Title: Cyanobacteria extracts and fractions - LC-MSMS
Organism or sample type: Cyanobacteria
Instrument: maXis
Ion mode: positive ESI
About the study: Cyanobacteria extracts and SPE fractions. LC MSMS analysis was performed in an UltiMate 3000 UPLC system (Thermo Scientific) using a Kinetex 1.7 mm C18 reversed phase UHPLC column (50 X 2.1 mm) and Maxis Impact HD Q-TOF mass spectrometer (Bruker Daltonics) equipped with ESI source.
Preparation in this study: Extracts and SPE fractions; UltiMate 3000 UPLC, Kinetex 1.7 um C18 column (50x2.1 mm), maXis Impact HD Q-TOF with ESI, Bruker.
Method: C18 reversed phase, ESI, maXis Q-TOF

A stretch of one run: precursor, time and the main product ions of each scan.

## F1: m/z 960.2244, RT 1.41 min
339.182 <59>; 340.188 <14>; 341.198 <41>; 343.213 <9>; 357.193 <7>; 622.011 <4>; 644.010 <100>; 645.013 <20>; 762.853 <4>; 852.085 <3>

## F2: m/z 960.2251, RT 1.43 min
90.949 <5>; 337.169 <4>; 339.183 <48>; 340.188 <8>; 341.199 <24>; 342.201 <6>; 343.213 <7>; 357.197 <7>; 644.011 <100>; 645.019 <14>

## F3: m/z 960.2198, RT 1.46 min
158.942 <4>; 339.182 <43>; 340.187 <10>; 341.200 <28>; 342.205 <5>; 343.211 <4>; 357.192 <10>; 644.010 <100>; 645.012 <17>; 646.009 <4>

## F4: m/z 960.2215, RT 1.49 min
339.184 <55>; 340.189 <14>; 341.200 <27>; 342.197 <5>; 343.216 <8>; 357.197 <7>; 622.034 <4>; 644.011 <100>; 645.018 <11>; 645.996 <3>

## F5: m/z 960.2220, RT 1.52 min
339.185 <67>; 340.184 <7>; 341.198 <24>; 342.205 <3>; 343.220 <4>; 357.191 <10>; 644.011 <100>; 645.021 <11>

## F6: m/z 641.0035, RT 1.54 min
339.182 <15>; 541.024 <13>; 602.021 <100>; 622.028 <20>

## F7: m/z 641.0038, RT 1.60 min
327.221 <15>; 336.889 <14>; 454.829 <15>; 537.998 <16>; 540.008 <15>; 602.024 <100>; 603.035 <30>; 622.038 <16>

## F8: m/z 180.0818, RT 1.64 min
77.009 <7>; 79.023 <13>; 95.019 <7>; 97.940 <5>; 103.027 <19>; 105.015 <4>; 105.042 <100>; 156.951 <4>; 158.948 <5>; 176.962 <11>

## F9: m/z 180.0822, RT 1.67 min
77.006 <7>; 79.023 <19>; 103.025 <27>; 105.042 <100>; 106.044 <12>; 113.937 <8>; 118.922 <7>; 158.945 <9>; 174.961 <9>; 176.962 <17>

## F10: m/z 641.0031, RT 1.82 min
325.153 <12>; 325.203 <22>; 331.204 <11>; 359.189 <11>; 554.906 <11>; 602.020 <100>; 622.026 <17>; 641.010 <21>

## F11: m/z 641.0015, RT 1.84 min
325.206 <13>; 339.188 <15>; 466.807 <11>; 518.007 <26>; 523.467 <11>; 602.022 <100>; 622.032 <28>; 638.156 <15>

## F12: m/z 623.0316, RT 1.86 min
331.943 <10>; 393.963 <17>; 413.970 <12>; 415.965 <11>; 455.982 <18>; 475.989 <19>; 477.985 <31>; 540.004 <84>; 558.015 <28>; 623.032 <100>

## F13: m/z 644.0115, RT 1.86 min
325.212 <4>; 446.842 <5>; 455.980 <4>; 518.005 <6>; 540.002 <5>; 602.023 <24>; 622.025 <10>; 644.012 <100>

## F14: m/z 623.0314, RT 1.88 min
393.963 <17>; 413.970 <12>; 415.965 <12>; 455.982 <15>; 475.991 <19>; 477.986 <32>; 540.003 <88>; 541.006 <10>; 558.015 <27>; 623.032 <100>

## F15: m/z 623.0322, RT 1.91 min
331.944 <10>; 393.963 <20>; 413.970 <11>; 415.965 <11>; 455.982 <16>; 475.989 <19>; 477.986 <31>; 540.004 <89>; 558.016 <29>; 623.032 <100>

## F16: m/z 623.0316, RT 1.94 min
331.942 <10>; 393.964 <20>; 413.970 <11>; 415.965 <12>; 455.982 <16>; 475.990 <19>; 477.985 <35>; 540.004 <84>; 558.014 <27>; 623.031 <100>

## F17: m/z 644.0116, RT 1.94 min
339.182 <9>; 602.025 <43>; 603.019 <6>; 622.025 <7>; 644.011 <100>

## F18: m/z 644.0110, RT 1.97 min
327.215 <6>; 329.166 <7>; 518.015 <5>; 562.011 <6>; 602.023 <31>; 603.024 <6>; 622.002 <5>; 622.039 <6>; 639.975 <8>; 644.009 <100>

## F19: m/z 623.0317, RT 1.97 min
331.945 <7>; 393.963 <15>; 413.970 <9>; 415.965 <8>; 455.981 <12>; 475.990 <14>; 477.985 <23>; 540.004 <72>; 558.014 <21>; 623.031 <100>

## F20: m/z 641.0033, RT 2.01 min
329.161 <23>; 539.995 <21>; 602.021 <100>; 603.028 <24>; 622.033 <21>

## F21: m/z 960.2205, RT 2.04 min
339.183 <76>; 340.185 <32>; 341.197 <30>; 342.201 <8>; 357.200 <17>; 420.184 <8>; 644.012 <100>; 645.009 <13>; 943.492 <9>; 944.499 <7>

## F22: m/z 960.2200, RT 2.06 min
339.183 <65>; 340.186 <16>; 341.198 <41>; 342.203 <6>; 343.217 <8>; 357.196 <15>; 622.029 <7>; 644.011 <100>; 645.016 <9>; 943.489 <6>

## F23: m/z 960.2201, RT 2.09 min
289.129 <12>; 339.025 <5>; 339.181 <63>; 340.188 <14>; 341.198 <41>; 342.206 <7>; 357.198 <17>; 602.310 <7>; 644.011 <100>; 645.017 <23>

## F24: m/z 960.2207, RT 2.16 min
339.181 <46>; 340.187 <13>; 341.200 <31>; 342.198 <3>; 343.176 <3>; 343.228 <3>; 357.196 <11>; 644.012 <100>; 645.012 <14>; 646.024 <3>

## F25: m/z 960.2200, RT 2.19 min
226.938 <4>; 339.183 <64>; 340.183 <11>; 341.197 <29>; 342.194 <7>; 343.213 <5>; 357.194 <13>; 622.030 <6>; 644.010 <100>; 645.014 <20>

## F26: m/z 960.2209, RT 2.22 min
339.139 <4>; 339.182 <39>; 340.183 <12>; 341.200 <25>; 342.206 <4>; 343.210 <3>; 357.196 <15>; 622.020 <6>; 644.010 <100>; 645.015 <15>

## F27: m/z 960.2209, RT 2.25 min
339.181 <59>; 340.191 <12>; 341.198 <46>; 342.199 <8>; 357.200 <11>; 644.012 <100>; 645.009 <24>; 786.658 <4>

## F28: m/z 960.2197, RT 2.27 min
339.184 <54>; 340.188 <13>; 341.200 <45>; 342.200 <8>; 357.196 <14>; 358.193 <4>; 644.010 <100>; 645.014 <24>; 646.027 <4>

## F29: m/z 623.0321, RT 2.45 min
331.943 <9>; 393.963 <15>; 413.971 <10>; 415.966 <10>; 455.982 <16>; 475.989 <17>; 477.985 <29>; 540.004 <81>; 558.015 <26>; 623.031 <100>

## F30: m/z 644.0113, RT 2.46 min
455.988 <5>; 602.020 <25>; 603.028 <7>; 622.031 <7>; 644.010 <100>

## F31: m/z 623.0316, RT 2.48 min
331.943 <12>; 393.964 <23>; 413.969 <13>; 455.982 <18>; 475.990 <20>; 477.985 <34>; 540.003 <91>; 541.008 <12>; 558.016 <29>; 623.032 <100>

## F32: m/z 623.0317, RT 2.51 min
331.944 <10>; 393.964 <15>; 413.971 <11>; 415.966 <10>; 455.982 <15>; 475.988 <17>; 477.986 <30>; 540.004 <83>; 558.015 <26>; 623.031 <100>

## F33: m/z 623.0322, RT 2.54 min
393.964 <20>; 413.971 <13>; 415.966 <11>; 455.983 <19>; 475.990 <22>; 477.984 <30>; 540.004 <79>; 541.006 <11>; 558.016 <27>; 623.031 <100>

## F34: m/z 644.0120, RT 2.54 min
325.203 <6>; 337.162 <5>; 477.656 <5>; 602.020 <16>; 644.015 <100>

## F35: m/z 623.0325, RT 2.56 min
393.965 <20>; 413.972 <11>; 415.965 <11>; 455.983 <17>; 475.990 <19>; 477.986 <33>; 540.003 <84>; 541.006 <9>; 558.016 <26>; 623.033 <100>

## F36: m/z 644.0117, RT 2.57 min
355.183 <5>; 370.887 <5>; 414.892 <6>; 582.019 <5>; 582.092 <5>; 602.019 <20>; 622.042 <5>; 644.010 <100>

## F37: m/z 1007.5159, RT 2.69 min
150.067 <24>; 186.091 <12>; 215.101 <17>; 216.106 <14>; 243.097 <40>; 420.185 <100>; 421.189 <37>; 453.228 <27>; 503.223 <16>; 989.504 <41>

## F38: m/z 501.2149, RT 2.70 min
150.068 <86>; 151.073 <12>; 308.116 <41>; 309.119 <14>; 340.132 <10>; 442.674 <13>; 479.200 <13>; 492.209 <22>; 492.710 <11>; 501.215 <100>

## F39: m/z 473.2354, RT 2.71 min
114.064 <21>; 142.062 <26>; 150.069 <100>; 170.076 <61>; 215.101 <17>; 224.086 <14>; 268.116 <49>; 295.153 <16>; 298.144 <15>; 391.190 <15>

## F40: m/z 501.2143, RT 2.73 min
150.069 <100>; 308.117 <52>; 309.119 <15>; 340.134 <14>; 442.672 <17>; 477.172 <11>; 479.198 <10>; 492.207 <15>; 492.711 <11>; 501.215 <83>

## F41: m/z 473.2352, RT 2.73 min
114.065 <15>; 142.062 <16>; 150.068 <100>; 170.076 <42>; 215.100 <19>; 224.086 <13>; 243.096 <16>; 268.117 <31>; 295.152 <15>; 298.143 <18>

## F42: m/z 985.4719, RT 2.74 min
501.210 <2>; 501.710 <2>; 559.250 <2>; 644.029 <1>; 660.286 <1>; 941.442 <3>; 967.477 <2>; 981.532 <5>; 982.531 <5>; 985.473 <100>

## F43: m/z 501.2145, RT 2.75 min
150.069 <100>; 274.130 <29>; 280.100 <11>; 308.115 <65>; 340.132 <13>; 451.681 <13>; 490.234 <20>; 490.745 <12>; 499.245 <70>; 501.215 <69>

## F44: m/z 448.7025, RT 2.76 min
150.069 <100>; 151.072 <12>; 274.131 <57>; 275.134 <12>; 368.146 <12>; 406.132 <19>; 417.684 <23>; 427.191 <16>; 444.151 <17>; 448.698 <26>

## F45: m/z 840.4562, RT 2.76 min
150.068 <32>; 153.116 <14>; 172.076 <11>; 181.114 <27>; 209.111 <57>; 292.154 <13>; 295.150 <15>; 386.199 <100>; 387.200 <17>; 840.451 <13>

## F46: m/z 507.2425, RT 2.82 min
150.069 <100>; 151.069 <14>; 215.099 <13>; 274.130 <10>; 308.117 <18>; 354.063 <11>; 419.096 <16>; 420.099 <11>; 504.222 <13>; 507.238 <22>

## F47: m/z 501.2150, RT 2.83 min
150.069 <100>; 308.116 <51>; 309.119 <15>; 420.661 <10>; 442.675 <13>; 443.175 <12>; 479.200 <13>; 492.209 <19>; 492.714 <12>; 501.215 <95>

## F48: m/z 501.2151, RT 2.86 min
150.069 <100>; 151.071 <12>; 308.117 <45>; 309.118 <16>; 380.145 <12>; 421.135 <11>; 443.177 <18>; 477.171 <10>; 492.208 <14>; 501.214 <74>

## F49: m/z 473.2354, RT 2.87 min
114.067 <15>; 142.063 <22>; 150.069 <100>; 151.072 <15>; 170.076 <37>; 215.102 <17>; 224.085 <15>; 268.117 <32>; 274.129 <29>; 391.188 <14>

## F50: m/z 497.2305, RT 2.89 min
140.083 <8>; 150.069 <55>; 274.131 <42>; 275.134 <8>; 336.147 <12>; 359.150 <10>; 438.691 <10>; 488.225 <20>; 488.726 <15>; 497.231 <100>

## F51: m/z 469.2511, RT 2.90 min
136.088 <54>; 140.083 <100>; 150.068 <93>; 168.081 <57>; 181.113 <21>; 264.156 <19>; 268.116 <33>; 269.135 <19>; 357.702 <26>; 417.206 <23>

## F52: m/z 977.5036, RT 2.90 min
497.230 <8>; 497.731 <5>; 498.230 <2>; 506.235 <2>; 506.736 <1>; 933.469 <1>; 959.487 <1>; 960.488 <1>; 974.487 <1>; 977.503 <100>

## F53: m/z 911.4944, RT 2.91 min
150.069 <18>; 181.112 <13>; 209.111 <45>; 225.106 <39>; 295.156 <18>; 386.201 <100>; 387.203 <15>; 391.190 <22>; 469.238 <12>; 893.483 <15>

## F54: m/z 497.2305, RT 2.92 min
140.083 <9>; 150.068 <54>; 274.130 <43>; 336.148 <13>; 359.150 <9>; 438.689 <9>; 475.218 <9>; 488.225 <16>; 488.727 <13>; 497.230 <100>

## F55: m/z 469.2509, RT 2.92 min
136.088 <48>; 140.083 <94>; 150.069 <100>; 168.081 <70>; 181.113 <21>; 268.114 <33>; 269.135 <21>; 295.153 <22>; 357.702 <20>; 417.207 <29>

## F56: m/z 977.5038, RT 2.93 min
386.198 <1>; 497.231 <5>; 497.734 <3>; 498.232 <1>; 506.234 <1>; 933.485 <2>; 934.481 <1>; 959.488 <2>; 960.516 <1>; 977.502 <100>

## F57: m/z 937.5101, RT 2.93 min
150.069 <34>; 168.081 <22>; 181.112 <31>; 209.111 <51>; 295.154 <12>; 386.198 <100>; 387.205 <25>; 435.215 <21>; 469.237 <19>; 937.506 <28>

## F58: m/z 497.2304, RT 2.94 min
140.083 <14>; 150.069 <64>; 168.080 <11>; 274.130 <50>; 275.135 <10>; 336.148 <10>; 359.149 <11>; 488.225 <16>; 488.728 <11>; 497.229 <100>

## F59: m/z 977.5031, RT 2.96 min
226.935 <3>; 243.096 <2>; 339.190 <3>; 355.178 <4>; 357.195 <5>; 497.234 <2>; 644.003 <6>; 860.424 <2>; 933.490 <3>; 977.502 <100>

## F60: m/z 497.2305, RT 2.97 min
150.069 <41>; 274.132 <51>; 302.113 <10>; 327.138 <13>; 350.146 <9>; 448.198 <10>; 475.214 <24>; 488.225 <10>; 488.724 <13>; 497.229 <100>

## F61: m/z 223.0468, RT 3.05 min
169.015 <9>; 190.982 <65>; 191.980 <12>; 192.980 <11>; 196.956 <8>; 207.014 <76>; 208.015 <14>; 208.994 <100>; 209.993 <11>; 210.993 <12>

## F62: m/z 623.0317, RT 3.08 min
393.964 <17>; 413.969 <9>; 415.966 <11>; 455.982 <14>; 475.989 <16>; 477.985 <32>; 540.003 <77>; 541.007 <9>; 558.015 <25>; 623.032 <100>

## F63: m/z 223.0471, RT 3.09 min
84.928 <10>; 97.963 <9>; 169.012 <11>; 176.957 <14>; 190.982 <95>; 207.015 <100>; 208.017 <13>; 208.994 <100>; 209.993 <25>; 210.990 <20>

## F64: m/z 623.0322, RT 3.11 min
331.944 <10>; 393.963 <18>; 413.971 <10>; 415.967 <11>; 455.983 <14>; 475.990 <19>; 477.985 <29>; 540.004 <80>; 558.015 <25>; 623.032 <100>

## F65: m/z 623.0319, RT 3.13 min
331.943 <8>; 393.963 <19>; 413.971 <11>; 415.966 <9>; 455.983 <15>; 475.988 <17>; 477.986 <29>; 540.003 <75>; 558.015 <25>; 623.032 <100>

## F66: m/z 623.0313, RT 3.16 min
331.944 <10>; 393.963 <21>; 413.970 <15>; 415.966 <12>; 455.982 <17>; 475.990 <21>; 477.985 <34>; 540.004 <89>; 558.015 <28>; 623.032 <100>

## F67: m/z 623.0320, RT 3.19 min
331.944 <9>; 393.963 <16>; 413.969 <10>; 415.966 <11>; 455.983 <14>; 475.989 <19>; 477.985 <32>; 540.003 <86>; 558.015 <27>; 623.031 <100>

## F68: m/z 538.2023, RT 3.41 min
227.986 <45>; 229.984 <37>; 338.162 <17>; 352.047 <27>; 354.043 <26>; 507.216 <21>; 517.189 <18>; 529.197 <19>; 530.198 <28>; 538.203 <100>

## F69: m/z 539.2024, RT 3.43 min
227.985 <46>; 229.985 <46>; 282.120 <19>; 316.151 <15>; 330.149 <19>; 338.160 <25>; 352.045 <33>; 354.045 <45>; 450.198 <16>; 539.204 <100>

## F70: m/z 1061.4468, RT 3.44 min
268.113 <3>; 339.180 <3>; 500.097 <3>; 1015.407 <4>; 1016.418 <3>; 1017.418 <3>; 1044.422 <3>; 1059.448 <75>; 1061.446 <100>

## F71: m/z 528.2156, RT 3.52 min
114.064 <53>; 142.062 <62>; 170.076 <71>; 185.073 <33>; 215.100 <41>; 227.984 <100>; 229.982 <86>; 298.164 <46>; 308.148 <46>; 376.711 <42>

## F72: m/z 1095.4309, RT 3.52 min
555.198 <2>; 556.203 <3>; 695.344 <1>; 1049.391 <3>; 1051.403 <5>; 1052.388 <2>; 1075.428 <2>; 1077.416 <2>; 1093.430 <87>; 1095.431 <100>

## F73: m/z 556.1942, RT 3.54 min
227.985 <41>; 229.984 <44>; 282.117 <18>; 355.154 <18>; 386.032 <34>; 388.035 <23>; 507.216 <16>; 534.179 <17>; 546.182 <18>; 556.198 <100>

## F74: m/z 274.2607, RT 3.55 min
70.035 <4>; 84.929 <3>; 88.047 <5>; 99.959 <6>; 102.063 <6>; 106.059 <8>; 230.233 <4>; 256.248 <17>; 257.253 <5>; 274.261 <100>

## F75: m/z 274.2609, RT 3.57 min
84.930 <4>; 88.046 <9>; 99.960 <3>; 106.059 <4>; 140.896 <2>; 174.883 <3>; 230.232 <4>; 256.250 <16>; 257.250 <3>; 274.260 <100>

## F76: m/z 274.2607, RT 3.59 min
70.035 <3>; 88.044 <7>; 106.059 <12>; 158.906 <6>; 212.217 <4>; 230.235 <5>; 230.942 <3>; 256.249 <22>; 257.253 <4>; 274.261 <100>

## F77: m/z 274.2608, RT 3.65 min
84.928 <5>; 88.046 <9>; 99.960 <5>; 102.063 <8>; 106.059 <15>; 158.903 <4>; 212.220 <3>; 256.249 <18>; 257.251 <6>; 274.262 <100>

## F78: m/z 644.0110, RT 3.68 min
507.613 <5>; 602.027 <22>; 602.756 <6>; 637.968 <6>; 644.011 <100>

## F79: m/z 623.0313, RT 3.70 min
331.944 <10>; 393.963 <18>; 413.970 <10>; 415.967 <13>; 455.982 <14>; 475.989 <19>; 477.985 <29>; 540.004 <78>; 558.016 <27>; 623.032 <100>

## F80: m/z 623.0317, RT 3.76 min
393.963 <20>; 413.971 <12>; 415.966 <12>; 455.982 <16>; 475.989 <19>; 477.985 <28>; 540.004 <77>; 541.005 <9>; 558.014 <28>; 623.032 <100>

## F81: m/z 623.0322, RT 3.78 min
331.944 <11>; 393.964 <20>; 413.971 <12>; 415.965 <12>; 455.984 <19>; 475.990 <19>; 477.986 <34>; 540.004 <85>; 558.015 <29>; 623.032 <100>

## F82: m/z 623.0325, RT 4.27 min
331.944 <9>; 393.963 <19>; 413.970 <10>; 415.967 <11>; 455.983 <15>; 475.989 <16>; 477.985 <29>; 540.003 <86>; 558.016 <26>; 623.032 <100>

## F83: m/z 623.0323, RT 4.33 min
331.944 <10>; 393.963 <20>; 413.969 <11>; 415.965 <13>; 455.984 <18>; 475.991 <19>; 477.985 <35>; 540.004 <83>; 558.015 <30>; 623.031 <100>

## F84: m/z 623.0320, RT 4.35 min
393.963 <20>; 413.970 <12>; 415.966 <12>; 455.982 <19>; 475.990 <21>; 477.985 <36>; 540.005 <85>; 541.007 <10>; 558.015 <29>; 623.032 <100>

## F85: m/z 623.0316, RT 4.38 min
331.945 <10>; 393.963 <19>; 413.971 <15>; 415.966 <11>; 455.983 <16>; 475.989 <21>; 477.985 <32>; 540.004 <85>; 558.016 <29>; 623.032 <100>

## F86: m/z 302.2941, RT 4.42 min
84.928 <3>; 88.046 <6>; 102.062 <4>; 105.041 <2>; 106.059 <8>; 133.078 <4>; 145.078 <3>; 214.894 <2>; 284.284 <17>; 302.294 <100>

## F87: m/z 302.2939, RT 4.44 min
84.931 <3>; 88.046 <10>; 95.059 <3>; 102.063 <5>; 159.092 <3>; 252.927 <4>; 258.270 <3>; 284.281 <13>; 285.285 <4>; 302.294 <100>

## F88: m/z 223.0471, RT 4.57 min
73.016 <6>; 190.982 <61>; 191.982 <13>; 192.982 <10>; 196.955 <8>; 207.014 <100>; 208.016 <13>; 208.995 <96>; 209.994 <19>; 210.993 <6>

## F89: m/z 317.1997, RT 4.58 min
119.059 <6>; 161.073 <5>; 207.014 <18>; 223.046 <19>; 225.027 <100>; 226.026 <21>; 227.024 <11>; 283.018 <8>; 299.048 <11>; 300.050 <6>

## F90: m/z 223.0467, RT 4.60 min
73.015 <29>; 132.990 <14>; 169.015 <16>; 190.980 <76>; 207.015 <45>; 208.016 <17>; 208.995 <100>; 209.022 <13>; 209.994 <14>; 210.991 <27>

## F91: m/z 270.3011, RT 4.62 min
98.958 <2>; 102.100 <5>; 132.904 <2>; 162.898 <1>; 169.002 <1>; 184.186 <4>; 186.047 <1>; 186.202 <39>; 187.208 <3>; 270.302 <100>

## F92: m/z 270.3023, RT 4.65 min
74.899 <1>; 97.961 <1>; 100.084 <1>; 102.100 <2>; 148.988 <1>; 184.186 <3>; 186.202 <35>; 187.204 <4>; 206.907 <1>; 270.302 <100>

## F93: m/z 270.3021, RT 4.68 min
85.070 <1>; 102.101 <4>; 158.905 <1>; 160.900 <1>; 162.896 <1>; 184.185 <2>; 184.917 <1>; 186.202 <28>; 187.206 <3>; 270.302 <100>

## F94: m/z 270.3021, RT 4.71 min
84.931 <1>; 102.105 <2>; 114.891 <2>; 132.904 <2>; 174.882 <1>; 184.187 <5>; 186.202 <28>; 187.204 <6>; 254.235 <2>; 270.301 <100>

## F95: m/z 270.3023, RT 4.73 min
84.930 <4>; 95.054 <2>; 97.961 <2>; 102.099 <5>; 160.900 <5>; 178.914 <2>; 186.202 <23>; 187.207 <4>; 226.236 <4>; 270.302 <100>

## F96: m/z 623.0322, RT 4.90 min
331.944 <11>; 393.962 <19>; 413.972 <10>; 415.965 <12>; 455.983 <19>; 475.989 <19>; 477.985 <35>; 540.004 <88>; 558.016 <29>; 623.032 <100>

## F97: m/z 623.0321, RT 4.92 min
331.945 <9>; 393.963 <19>; 413.970 <13>; 415.966 <14>; 455.983 <14>; 475.990 <20>; 477.986 <32>; 540.004 <83>; 558.015 <29>; 623.033 <100>

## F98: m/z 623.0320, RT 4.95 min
331.943 <10>; 393.963 <21>; 413.971 <13>; 415.966 <14>; 455.981 <18>; 475.988 <22>; 477.985 <37>; 540.003 <86>; 558.014 <27>; 623.032 <100>

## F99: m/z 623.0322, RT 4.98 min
393.964 <16>; 413.971 <9>; 415.966 <12>; 455.982 <16>; 475.990 <16>; 477.985 <31>; 540.004 <73>; 541.008 <10>; 558.014 <23>; 623.032 <100>

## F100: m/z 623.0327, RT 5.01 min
393.964 <18>; 413.970 <14>; 415.966 <12>; 455.982 <17>; 475.990 <18>; 477.986 <30>; 540.005 <88>; 541.008 <9>; 558.016 <27>; 623.032 <100>
